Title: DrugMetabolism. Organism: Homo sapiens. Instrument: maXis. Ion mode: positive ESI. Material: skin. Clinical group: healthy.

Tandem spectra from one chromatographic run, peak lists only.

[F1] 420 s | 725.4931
**STRONG** 108.079,117.087,175.129,397.381,663.453,664.455,725.498
**WEAK** 505.328,551.322,685.432

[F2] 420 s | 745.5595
**STRONG** 745.559
**WEAK** 117.086,175.131,214.155,255.237,301.215,332.188,465.350,741.584,742.591

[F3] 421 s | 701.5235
**STRONG** 87.036,108.081,117.087,137.103,157.118,175.130,233.172,291.212,701.534
**WEAK** 99.073

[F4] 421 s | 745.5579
**STRONG** 175.131,745.559
**WEAK** 87.038,117.084,166.126,176.134,185.131,204.150,327.203,741.589

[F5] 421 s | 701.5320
**STRONG** 108.081,117.086,137.104,166.125,175.130,233.174,701.537
**WEAK** 99.073,101.090,365.142

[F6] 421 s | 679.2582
**STRONG** 337.104,365.135,366.140
**WEAK** 338.109

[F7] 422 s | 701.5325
**STRONG** 117.086,175.130,233.173,291.214,701.529
**WEAK** 108.080,115.070,166.125,204.150,365.136

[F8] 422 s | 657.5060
**STRONG** 657.504
**WEAK** 117.086,155.076,158.991,161.133,215.145,338.103,607.394,654.517,655.559

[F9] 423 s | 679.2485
**STRONG** 337.104,365.135,366.139
**WEAK** 338.107,367.146

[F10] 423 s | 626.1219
**STRONG** 623.033,624.033
**WEAK** 622.031

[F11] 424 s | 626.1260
**STRONG** 623.031,624.034
**WEAK** 622.029

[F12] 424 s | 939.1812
**STRONG** 115.070,117.087,137.102,157.118,175.128,233.174,234.176,262.198,291.218,349.258

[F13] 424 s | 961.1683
**STRONG** 959.654,961.168
**WEAK** 273.186,371.101,429.089,957.732,958.180,958.209,958.693,959.189

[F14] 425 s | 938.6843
**STRONG** 101.091,115.071,117.088,157.120,166.128,175.130,204.152,233.173,262.197,291.219

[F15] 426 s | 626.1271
**STRONG** 623.032,624.034
**WEAK** 117.087,175.129,622.028

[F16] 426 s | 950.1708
**STRONG** 99.073,117.086,175.132,186.120,273.185,302.206,505.342,737.496,795.543,946.140

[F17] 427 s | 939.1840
**STRONG** 108.081,117.086,137.103,159.135,166.125,175.132,195.145,204.152,233.174,291.218

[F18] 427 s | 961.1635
**STRONG** 958.688,961.168
**WEAK** 117.086,186.121,273.182,447.294,795.538,958.180,959.186,959.655

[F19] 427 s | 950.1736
**STRONG** 117.086,157.117,175.131,186.119,215.144,244.166,264.177,273.186,302.207,737.503

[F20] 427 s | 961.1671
**STRONG** 958.690,961.168
**WEAK** 157.117,175.128,244.163,273.186,447.296,563.384,958.185,959.191

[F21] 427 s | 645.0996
**STRONG** 99.073,117.085,194.106,213.123,215.143,262.130,273.182,302.205,357.202,505.331

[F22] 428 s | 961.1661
**STRONG** 958.683,961.167
**WEAK** 186.119,215.142,235.156,505.343,737.495,795.541,958.185,959.192

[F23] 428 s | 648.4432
**STRONG** 337.103,648.438
**WEAK** 108.079,175.130,338.109

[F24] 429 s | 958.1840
**STRONG** 215.146,447.297,505.337,563.381,621.413,737.502,795.542,853.584,911.626,958.194

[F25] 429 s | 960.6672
**STRONG** 958.687,960.664
**WEAK** 175.129,186.120,331.228,563.376,621.409,679.456,795.539,958.189

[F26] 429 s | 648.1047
**STRONG** 337.104,648.103
**WEAK** 99.075,117.084,175.129,193.772,233.173,338.107,357.207,473.786

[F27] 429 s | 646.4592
**STRONG** 337.104
**WEAK** 99.075,155.076,175.129,233.111,291.152,305.869,329.183,357.202,386.227

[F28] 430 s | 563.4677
**STRONG** 209.114,237.110,281.293,282.278,293.175,299.305,310.308,327.338,507.404,563.468

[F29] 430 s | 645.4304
**STRONG** 99.074,115.071,155.077,175.129,186.121,213.118,261.140,290.153,337.102,467.312

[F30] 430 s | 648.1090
**STRONG** 337.104,648.107
**WEAK** 99.075,117.087,175.126,203.089,213.116,232.114,233.172,338.109

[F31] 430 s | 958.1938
**STRONG** 117.084,157.122,244.162,622.415,737.500,795.542,853.575,958.187
**WEAK** 563.369,796.539

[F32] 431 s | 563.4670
**STRONG** 209.116,237.110,281.297,282.278,293.175,299.303,310.308,327.336,507.402,563.468

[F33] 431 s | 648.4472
**STRONG** 337.104,648.440
**WEAK** 87.040,117.086,174.072,175.130,233.113,233.175,291.213,338.107

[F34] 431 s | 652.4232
**STRONG** 337.104,338.109
**WEAK** 648.774,649.111

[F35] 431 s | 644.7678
**STRONG** 115.070,117.086,175.129,194.106,232.113,233.175,302.208,357.201,380.243,467.310

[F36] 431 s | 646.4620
**STRONG** 337.104
**WEAK** 108.083,117.083,118.092,161.078,175.129,203.088,232.116,233.107,325.220

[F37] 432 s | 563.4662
**STRONG** 209.114,237.112,281.293,282.278,293.173,299.308,309.328,310.310,327.337,563.465

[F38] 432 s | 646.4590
**STRONG** 117.088,232.113,233.174,337.104
**WEAK** 99.075,175.131,193.773,213.122,233.110,357.201

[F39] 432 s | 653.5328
**STRONG** 337.103,338.108
**WEAK** 653.531

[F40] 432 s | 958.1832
**STRONG** 117.085,186.116,389.258,621.410,679.459,737.491,738.511,795.536,853.579,958.183

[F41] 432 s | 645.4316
**STRONG** 108.080,117.088,137.105,175.130,193.771,213.118,233.170,267.172,319.180,337.105

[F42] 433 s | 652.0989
**STRONG** 337.103,338.106
**WEAK** 648.441,648.777,649.110

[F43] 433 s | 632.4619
**STRONG** 108.080,117.087,137.101,157.104,166.125,175.132,215.148,273.191,505.338,563.371

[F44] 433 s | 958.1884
**STRONG** 117.088,157.119,186.119,244.167,563.373,621.409,737.500,795.532,956.221,958.183

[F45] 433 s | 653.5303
**STRONG** 337.104,338.109
**WEAK** 653.529

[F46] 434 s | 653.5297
**STRONG** 337.104,338.107
**WEAK** 653.535

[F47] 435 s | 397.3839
**STRONG** 83.078,123.115,161.129,189.176,217.191,235.250,273.263,337.109,395.373,397.381

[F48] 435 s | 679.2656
**STRONG** 337.100,365.136,366.137
**WEAK** 338.106

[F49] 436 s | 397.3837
**STRONG** 159.114,199.070,243.208,313.288,368.001,378.002,395.365,397.379
**WEAK** 83.078,324.048

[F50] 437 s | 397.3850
**STRONG** 147.113,161.132,287.270,378.001,395.367,397.383
**WEAK** 199.073,215.184,337.104,368.000

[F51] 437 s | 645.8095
**STRONG** 87.036,115.072,117.086,157.118,166.122,175.130,211.133,233.173,337.103,563.376

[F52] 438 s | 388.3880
**STRONG** 388.391
**WEAK** 99.074,121.096,151.151,158.978,209.014,249.174,273.113,296.327,362.829

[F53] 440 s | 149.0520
**STRONG** 89.052,93.063,105.028,106.028,109.044,118.962,124.107,133.077

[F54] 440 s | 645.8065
**STRONG** 87.038,108.081,115.069,117.085,137.103,166.123,175.130,231.158,233.171,337.107

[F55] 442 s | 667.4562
**STRONG** 117.087,233.174,667.455
**WEAK** 101.090,108.080,115.072,159.132,175.130,467.316,665.520

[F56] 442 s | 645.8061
**STRONG** 87.037,99.076,108.081,117.087,137.103,166.124,175.129,233.172,291.214,337.104

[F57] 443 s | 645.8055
**STRONG** 99.074,108.080,115.071,117.086,137.102,166.125,175.130,233.172,291.217,337.104

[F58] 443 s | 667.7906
**STRONG** 667.788
**WEAK** 117.088,166.127,175.133,253.191,365.136,379.266,380.242,447.289,665.550

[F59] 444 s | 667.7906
**STRONG** 667.790
**WEAK** 99.074,117.085,137.098,233.112,267.179,291.211,438.789,664.477,665.546

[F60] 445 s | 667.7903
**STRONG** 667.787
**WEAK** 137.101,175.125,213.782,337.107,363.910,425.307,621.422,665.533,666.148
